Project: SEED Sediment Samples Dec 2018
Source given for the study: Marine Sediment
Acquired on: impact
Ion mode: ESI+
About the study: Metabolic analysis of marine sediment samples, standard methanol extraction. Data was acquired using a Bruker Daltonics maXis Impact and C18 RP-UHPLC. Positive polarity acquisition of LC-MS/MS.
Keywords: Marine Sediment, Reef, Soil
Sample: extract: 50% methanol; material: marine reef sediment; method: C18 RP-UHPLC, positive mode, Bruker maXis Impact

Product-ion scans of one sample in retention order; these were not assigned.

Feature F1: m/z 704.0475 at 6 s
strong (>30%): 644.0084 602.0260
medium (5-30%): 685.9724 677.9727 646.0201 645.0137 622.0295 603.0199

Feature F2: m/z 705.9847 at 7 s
strong (>30%): 705.9860 644.0106
medium (5-30%): 646.0152 645.0112 602.0211

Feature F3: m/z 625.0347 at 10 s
strong (>30%): 622.0289
medium (5-30%): 623.0317 540.0065
weak (<5%): 558.0173 477.9905 475.9938 393.9698

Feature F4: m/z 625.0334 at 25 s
strong (>30%): 622.0286
medium (5-30%): 623.0312 540.0059
weak (<5%): 558.0162 477.9893 475.9943 393.9698

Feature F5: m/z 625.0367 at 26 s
strong (>30%): 622.0292
medium (5-30%): 623.0325 540.0060
weak (<5%): 558.0179 477.9887 475.9926 393.9718

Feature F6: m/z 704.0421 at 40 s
strong (>30%): 644.0121
medium (5-30%): 645.0132 602.0171 582.0020
weak (<5%): 603.0242 490.8114

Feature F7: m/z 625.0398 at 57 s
strong (>30%): 622.0289
medium (5-30%): 623.0318 540.0064
weak (<5%): 558.0164 477.9895 475.9939 455.9878 393.9700

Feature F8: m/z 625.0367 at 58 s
strong (>30%): 622.0284
medium (5-30%): 623.0317 540.0054
weak (<5%): 558.0162 477.9900 475.9915 455.9881 393.9716

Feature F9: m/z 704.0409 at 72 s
strong (>30%): 644.0110
medium (5-30%): 645.0127 602.0269
weak (<5%): 613.9753 582.0137 84.9610

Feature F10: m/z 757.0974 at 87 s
strong (>30%): 644.0098
medium (5-30%): 645.0063 140.0671 136.0738
weak (<5%): 602.0080

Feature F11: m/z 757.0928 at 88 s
strong (>30%): 644.0098
medium (5-30%): 645.0164 622.0388 140.0646 136.0705

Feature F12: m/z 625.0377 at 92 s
strong (>30%): 622.0287
medium (5-30%): 623.0314 540.0062
weak (<5%): 558.0172 477.9888 475.9929 393.9705

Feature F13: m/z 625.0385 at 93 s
strong (>30%): 622.0285
medium (5-30%): 623.0313 540.0054
weak (<5%): 558.0179 477.9895 475.9929 393.9711

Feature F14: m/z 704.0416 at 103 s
strong (>30%): 644.0118
medium (5-30%): 646.0159 645.0145 602.0243
weak (<5%): 685.9857

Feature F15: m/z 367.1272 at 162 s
strong (>30%): 321.1215 277.0960 251.0782 233.0678 207.0536 189.0435 145.0164
medium (5-30%): 322.1223 278.0950 225.0639 215.0614 208.0585 163.0265 101.0604

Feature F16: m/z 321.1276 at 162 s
strong (>30%): 319.1349 261.1299
medium (5-30%): 145.0186
weak (<5%): 262.1342

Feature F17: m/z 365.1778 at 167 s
strong (>30%): 347.1671
medium (5-30%): 365.1779 348.1728 281.0437
weak (<5%): 349.1661

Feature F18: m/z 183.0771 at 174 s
strong (>30%): 163.0272 145.0171 100.9905
medium (5-30%): 181.0365 161.0619 161.0105 143.0014 139.0506 126.0435 124.9903 119.0015 113.0357 104.0312 98.9748

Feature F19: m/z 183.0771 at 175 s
strong (>30%): 163.0281 145.0167 117.0374 100.9907
medium (5-30%): 181.0370 161.0615 161.0121 139.0506 126.0420 124.9895 119.0011 113.0356 104.0302 98.9754

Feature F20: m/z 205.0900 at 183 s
strong (>30%): 189.0429 163.0271 161.0634 145.0165 139.0508 100.9903
medium (5-30%): 187.0278 183.0779 181.0385 143.0003 126.0428 124.9904 119.0007 117.0380

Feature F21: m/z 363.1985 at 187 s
strong (>30%): 363.1990
medium (5-30%): 361.1837
weak (<5%): 188.9182

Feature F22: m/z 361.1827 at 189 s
strong (>30%): 361.1821
weak (<5%): 215.1356

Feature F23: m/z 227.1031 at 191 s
strong (>30%): 207.0533 189.0427 183.0768 163.0271 161.0636 145.0164 139.0511 100.9907
medium (5-30%): 227.1024 205.0899 181.0375 126.0427 119.0011 117.0374

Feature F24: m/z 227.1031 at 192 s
strong (>30%): 207.0536 189.0429 163.0273 161.0636 145.0168 100.9907
medium (5-30%): 205.0901 183.0758 148.0549 139.0503 126.0433 124.9896 119.0014 117.0383

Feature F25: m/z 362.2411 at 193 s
strong (>30%): 362.2409

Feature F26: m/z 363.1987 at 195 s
strong (>30%): 363.1984 362.2409
medium (5-30%): 363.2439

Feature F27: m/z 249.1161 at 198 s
strong (>30%): 249.1158 233.0688 227.1030 207.0531 205.0896 189.0426 183.0766 163.0269 161.0633 145.0166 100.9908
medium (5-30%): 181.0368 174.0718 139.0509

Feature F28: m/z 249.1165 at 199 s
strong (>30%): 249.1167 233.0680 227.1023 207.0526 189.0427 163.0267 161.0640 145.0162 100.9902
medium (5-30%): 205.0884 183.0797 181.0367 139.0502 119.0014

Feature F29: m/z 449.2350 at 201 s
strong (>30%): 449.2351
weak (<5%): 133.0827

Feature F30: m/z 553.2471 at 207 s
strong (>30%): 553.2450
medium (5-30%): 523.2736 495.2390
weak (<5%): 496.2495

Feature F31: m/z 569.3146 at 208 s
strong (>30%): 569.3154
weak (<5%): 293.1428

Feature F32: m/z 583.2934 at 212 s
strong (>30%): 583.2934
medium (5-30%): 558.0129 525.2957
weak (<5%): 475.9967 413.3188

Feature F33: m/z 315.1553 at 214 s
strong (>30%): 315.1554 293.1424 277.0951 233.0688 207.0535 189.0428 145.0166
medium (5-30%): 251.0793 218.0982 196.0847 183.0762 174.0720 163.0269 161.0642

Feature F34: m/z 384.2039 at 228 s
strong (>30%): 384.2046
medium (5-30%): 381.6974 381.1944 359.6827 277.0979 233.0674 177.1119 133.0843 89.0594
weak (<5%): 382.1956 375.1930 259.0832 251.0706 207.0541

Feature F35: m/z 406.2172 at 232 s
strong (>30%): 406.2165
medium (5-30%): 403.7083 403.2053 133.0867 89.0595
weak (<5%): 404.2110 381.6961 277.0962 233.0685 221.1374 196.0868 189.0445 177.1117 144.0776

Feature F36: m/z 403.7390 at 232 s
strong (>30%): 277.0951 233.0694 207.0538 133.0847 89.0597
medium (5-30%): 381.6977 321.1233 262.1233 251.0785 240.1156 196.0886 189.0441 177.1118 124.0818

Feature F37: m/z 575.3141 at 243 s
strong (>30%): 575.3140
medium (5-30%): 572.8074 572.3058
weak (<5%): 573.3088 569.3144 537.2908 525.2876 493.2610 481.2610 437.2358 393.2106 305.1552 133.0849 89.0592

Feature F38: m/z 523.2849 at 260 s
strong (>30%): 523.2842 521.6120 521.2787
medium (5-30%): 493.2619 481.2617 437.2340 277.0967 189.0427 177.1114 144.0755 133.0848 89.0595
weak (<5%): 482.2654 405.2075

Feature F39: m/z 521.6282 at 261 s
strong (>30%): 481.2600 449.2357 437.2331 233.0695 177.1119 133.0851 89.0601
medium (5-30%): 493.2607 393.2092 349.1877 277.0974 251.0820 144.0766

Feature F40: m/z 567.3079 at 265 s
strong (>30%): 567.3084 565.3019
medium (5-30%): 565.6338 525.2832 481.2607 437.2330 177.1108 133.0843 89.0587
weak (<5%): 537.2834 526.2902 393.2020 189.0402 124.0797

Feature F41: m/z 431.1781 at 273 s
strong (>30%): 431.1783
medium (5-30%): 287.0619 185.1143 124.9367
weak (<5%): 429.1509 415.2290 201.1112 182.9796 89.0607

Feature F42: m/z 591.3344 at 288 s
strong (>30%): 591.3333
medium (5-30%): 215.1288 199.1322
weak (<5%): 588.3398 419.2265 133.0865 121.0745

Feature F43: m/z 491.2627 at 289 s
strong (>30%): 491.2650
medium (5-30%): 273.1492 265.0804 215.1284 197.1169 109.1009
weak (<5%): 471.7743 349.1809 216.1303 189.0374 161.0632 125.0967 97.0953 79.0548

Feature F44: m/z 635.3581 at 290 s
strong (>30%): 635.3607
medium (5-30%): 633.4008
weak (<5%): 632.3624 602.3638 584.3447 448.2275 301.1922 285.1695 216.1339 215.1269 199.1306 133.0860 89.0607

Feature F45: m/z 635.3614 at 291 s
strong (>30%): 635.3612
medium (5-30%): 633.4030 199.1318
weak (<5%): 633.4867 633.3500 632.3514 602.3641 464.2683 449.1980 303.1757 284.1621 215.1255 160.0772 133.0844

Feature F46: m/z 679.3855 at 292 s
strong (>30%): 679.3867
medium (5-30%): 215.1256
weak (<5%): 437.2321 259.1539 225.1472 199.1324 177.1083 133.0850

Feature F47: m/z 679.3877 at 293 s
strong (>30%): 679.3865
medium (5-30%): 215.1258 199.1311
weak (<5%): 677.3716 676.3927 546.1587 527.1494 489.1971 200.1355 177.1114 133.0857 109.1015

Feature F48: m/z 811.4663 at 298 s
strong (>30%): 811.4645
medium (5-30%): 215.1271 199.1315
weak (<5%): 809.4468 808.4774 303.1764 303.1488 133.0846

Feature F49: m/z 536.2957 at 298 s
strong (>30%): 533.3241 215.1283 199.1330 149.0231 137.1317 133.0858 121.0730
medium (5-30%): 303.1784 125.0942

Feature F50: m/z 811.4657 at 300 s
strong (>30%): 811.4681
medium (5-30%): 200.1380 199.1315
weak (<5%): 809.4622 351.2062 243.1591 225.1500 215.1258 177.1102 133.0867

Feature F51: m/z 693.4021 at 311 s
strong (>30%): 693.4051
medium (5-30%): 691.4080 214.1496 213.1493 199.1308

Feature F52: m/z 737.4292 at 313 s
strong (>30%): 737.4319
medium (5-30%): 213.1481
weak (<5%): 214.1464 133.0863

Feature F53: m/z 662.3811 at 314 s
strong (>30%): 662.3820 351.2048 225.1488
medium (5-30%): 659.8709 659.3660 199.1310 123.0820 89.0579

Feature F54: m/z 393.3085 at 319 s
strong (>30%): 393.3105 375.2997 266.2482
medium (5-30%): 376.2998 357.2923 267.2506 231.2096 161.1347 149.1342 109.1000 95.0847 81.0712
weak (<5%): 305.2220 179.1424

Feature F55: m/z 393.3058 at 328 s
strong (>30%): 393.3110 375.2990 266.2479
medium (5-30%): 376.3019 267.2517 249.2241 231.2128 147.1163 121.0998
weak (<5%): 165.1220 149.1332 123.1168 109.1004 95.0857

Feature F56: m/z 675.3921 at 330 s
strong (>30%): 675.3940
medium (5-30%): 673.3945 241.1771
weak (<5%): 672.3878

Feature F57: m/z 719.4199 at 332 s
strong (>30%): 719.4183
medium (5-30%): 239.1645 177.1099
weak (<5%): 716.4099

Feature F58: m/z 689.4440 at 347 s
strong (>30%): 689.4423
medium (5-30%): 687.4496 323.2570 318.3018 99.9861

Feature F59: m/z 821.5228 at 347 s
strong (>30%): 821.5239
medium (5-30%): 819.5024 818.4988 323.2575
weak (<5%): 324.2589 319.2175 199.1304 89.0594

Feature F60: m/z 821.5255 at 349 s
strong (>30%): 821.5229
medium (5-30%): 819.5065 818.5032 323.2567
weak (<5%): 817.4990 812.3792 805.3443 789.3809 324.2617 319.2233 199.1343
